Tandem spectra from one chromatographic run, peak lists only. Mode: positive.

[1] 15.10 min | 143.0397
{"peakList": [[56.9652, 32], [61.0075, 5], [70.0128, 35], [79.0181, 100], [88.0233, 27], [97.0079, 6], [114.1153, 8], [120.0238, 13]]}

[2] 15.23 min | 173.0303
{"peakList": [[80.9930, 15], [99.0034, 20], [104.0090, 17], [122.0194, 74], [132.0038, 26], [150.0144, 100]]}

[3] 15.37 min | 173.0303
{"peakList": [[80.9928, 11], [99.0033, 21], [104.0090, 11], [122.0194, 67], [132.0033, 23], [150.0144, 100]]}

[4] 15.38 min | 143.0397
{"peakList": [[56.9653, 38], [61.0078, 5], [70.0128, 36], [79.0181, 100], [88.0234, 27], [100.1123, 4], [114.1153, 8], [120.0236, 7]]}

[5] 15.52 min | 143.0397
{"peakList": [[56.9652, 28], [61.0076, 6], [70.0128, 37], [79.0181, 100], [88.0233, 23], [100.1123, 3], [114.1154, 6], [120.0239, 6]]}

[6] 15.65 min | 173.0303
{"peakList": [[80.9930, 7], [99.0035, 24], [104.0088, 17], [122.0195, 77], [132.0037, 26], [150.0144, 100]]}

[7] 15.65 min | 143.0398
{"peakList": [[56.9652, 39], [61.0074, 9], [70.0128, 42], [79.0181, 100], [88.0234, 33], [100.1123, 3], [114.1154, 5], [120.0233, 5]]}

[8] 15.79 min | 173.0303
{"peakList": [[60.9870, 4], [80.9929, 14], [91.0764, 3], [99.0033, 29], [100.1124, 4], [104.0089, 13], [121.0435, 3], [122.0196, 68], [132.0035, 30], [150.0145, 100]]}

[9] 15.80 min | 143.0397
{"peakList": [[56.9653, 38], [61.0075, 8], [70.0128, 46], [79.0181, 100], [88.0234, 33], [100.1121, 3], [114.1157, 5], [120.0237, 4]]}

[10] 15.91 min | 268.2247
{"peakList": [[133.1216, 2], [241.1673, 2], [252.0658, 12], [268.2250, 100]]}

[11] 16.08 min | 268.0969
{"peakList": [[206.0605, 2], [236.0710, 6], [252.0658, 68], [253.0735, 14], [268.0972, 100]]}

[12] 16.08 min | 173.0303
{"peakList": [[63.9594, 3], [80.9930, 4], [92.0855, 4], [99.0033, 15], [100.1117, 4], [104.0090, 13], [122.0194, 64], [132.0037, 25], [150.0145, 100], [164.1372, 4]]}

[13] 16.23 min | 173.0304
{"peakList": [[80.9930, 6], [97.0079, 6], [99.0035, 31], [100.1120, 5], [104.0086, 7], [122.0195, 78], [132.0038, 26], [141.0698, 4], [145.0345, 3], [150.0145, 100], [173.0302, 11]]}

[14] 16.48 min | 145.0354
{"peakList": [[62.9295, 7], [78.9974, 6], [80.9930, 3], [81.0146, 7], [90.0201, 3], [97.0079, 15], [99.0035, 6], [100.1123, 9], [104.0086, 5], [121.9664, 18], [122.0195, 100], [145.0355, 9]]}

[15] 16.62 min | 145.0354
{"peakList": [[62.9295, 15], [78.9972, 6], [80.9930, 3], [81.0147, 9], [90.0199, 4], [97.0079, 17], [99.0035, 8], [100.1124, 13], [104.0088, 5], [121.9664, 28], [122.0196, 100], [145.0357, 9]]}

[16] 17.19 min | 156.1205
{"peakList": [[59.0316, 18], [75.0260, 4], [77.0419, 35], [87.0627, 8], [93.0366, 5], [105.0733, 100], [115.0942, 3], [133.1046, 25]]}

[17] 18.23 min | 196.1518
{"peakList": [[61.0108, 22], [73.0469, 28], [79.0211, 7], [81.0702, 19], [89.0420, 6], [91.0576, 100], [93.0366, 3], [105.0736, 11], [107.0524, 9], [173.1360, 80], [196.1520, 14]]}

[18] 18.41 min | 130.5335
{"peakList": [[68.9936, 4], [72.9372, 4], [77.9989, 34], [87.0042, 100], [96.0096, 5], [113.9639, 35]]}

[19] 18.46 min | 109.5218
{"peakList": [[65.9928, 4], [74.9978, 13], [77.9989, 29], [87.0042, 100], [96.0095, 5]]}

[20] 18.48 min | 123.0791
{"peakList": [[82.0527, 100], [123.0805, 28]]}

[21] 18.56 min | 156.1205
{"peakList": [[59.0316, 24], [75.0259, 4], [77.0419, 43], [87.0625, 8], [93.0368, 5], [95.1029, 3], [102.0156, 4], [105.0733, 100], [128.0896, 5], [133.1046, 31]]}

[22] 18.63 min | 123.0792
{"peakList": [[67.0547, 5], [81.0702, 15], [82.0527, 100], [95.0856, 3], [123.0805, 61]]}

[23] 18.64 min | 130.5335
{"peakList": [[68.9936, 4], [72.9372, 4], [77.9989, 35], [87.0043, 100], [90.9479, 3], [96.0095, 6], [113.9639, 37]]}

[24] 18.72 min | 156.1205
{"peakList": [[59.0316, 19], [75.0263, 5], [77.0418, 27], [87.0628, 8], [93.0370, 5], [105.0733, 100], [115.0941, 4], [133.1044, 30]]}

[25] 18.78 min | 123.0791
{"peakList": [[67.0545, 4], [81.0701, 10], [82.0528, 100], [123.0805, 36]]}

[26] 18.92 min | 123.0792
{"peakList": [[81.0702, 11], [82.0528, 100], [95.0858, 5], [123.0805, 48]]}

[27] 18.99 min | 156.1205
{"peakList": [[59.0316, 14], [77.0419, 32], [87.0625, 5], [93.0366, 4], [105.0733, 100], [115.0944, 3], [133.1049, 28]]}

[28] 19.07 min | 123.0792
{"peakList": [[57.9921, 7], [81.0700, 8], [82.0527, 100], [85.0882, 9], [123.0805, 58]]}

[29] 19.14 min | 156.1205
{"peakList": [[59.0316, 25], [75.0262, 4], [77.0419, 31], [87.0627, 11], [105.0733, 100], [128.0897, 3], [133.1046, 26]]}

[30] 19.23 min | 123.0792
{"peakList": [[82.0527, 100], [123.0795, 10]]}

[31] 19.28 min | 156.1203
{"peakList": [[59.0315, 19], [75.0263, 10], [77.0418, 37], [87.0625, 4], [93.0367, 5], [105.0732, 100], [133.1044, 27]]}

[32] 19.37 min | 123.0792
{"peakList": [[82.0528, 100], [123.0803, 13]]}

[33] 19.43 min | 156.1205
{"peakList": [[59.0316, 8], [62.9902, 4], [75.0263, 4], [77.0419, 37], [87.0626, 6], [93.0368, 10], [98.0477, 5], [100.0579, 3], [105.0733, 100], [115.0941, 6], [128.0891, 10], [133.1046, 28], [156.1213, 4]]}

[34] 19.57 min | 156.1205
{"peakList": [[59.0316, 18], [75.0263, 4], [77.0419, 33], [87.0625, 10], [93.0368, 5], [98.0479, 3], [105.0733, 100], [115.0943, 3], [133.1047, 26]]}

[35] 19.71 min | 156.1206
{"peakList": [[59.0316, 9], [62.9900, 6], [75.0262, 5], [77.0419, 42], [81.0005, 3], [87.0625, 8], [93.0368, 12], [98.0477, 13], [100.0581, 4], [105.0732, 100], [110.0717, 4], [115.0941, 5], [128.0892, 12], [133.1045, 29], [139.0742, 7], [156.1210, 4]]}

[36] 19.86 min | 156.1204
{"peakList": [[59.0316, 17], [75.0264, 3], [77.0418, 28], [87.0626, 4], [93.0369, 4], [98.0476, 4], [105.0732, 100], [133.1047, 26]]}

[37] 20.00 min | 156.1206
{"peakList": [[59.0316, 8], [62.9901, 4], [75.0261, 5], [77.0419, 39], [87.0627, 7], [93.0369, 14], [98.0476, 11], [100.0579, 3], [105.0733, 100], [110.0715, 4], [115.0947, 5], [128.0892, 11], [133.1046, 28], [139.0741, 6], [156.1205, 4]]}

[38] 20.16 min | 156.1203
{"peakList": [[59.0315, 9], [62.9900, 4], [75.0262, 4], [77.0419, 39], [87.0626, 8], [93.0369, 12], [98.0477, 10], [105.0733, 100], [110.0714, 3], [128.0892, 12], [133.1046, 29], [139.0742, 11], [156.1206, 3]]}

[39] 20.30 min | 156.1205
{"peakList": [[59.0315, 15], [68.9501, 3], [75.0264, 4], [77.0421, 29], [87.0627, 7], [89.1165, 4], [93.0370, 7], [96.9088, 3], [98.0477, 27], [105.0733, 100], [106.0611, 3], [129.9247, 4], [133.1040, 27], [139.0745, 23]]}

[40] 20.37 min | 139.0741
{"peakList": [[57.0214, 31], [74.9228, 6], [98.0478, 100], [122.0708, 8]]}

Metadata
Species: Camellia sinensis
Acquired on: Thermo Q-Exactive Focus
Study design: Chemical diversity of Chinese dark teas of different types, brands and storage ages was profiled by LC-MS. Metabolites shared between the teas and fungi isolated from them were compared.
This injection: material: dark tea leaves
Title: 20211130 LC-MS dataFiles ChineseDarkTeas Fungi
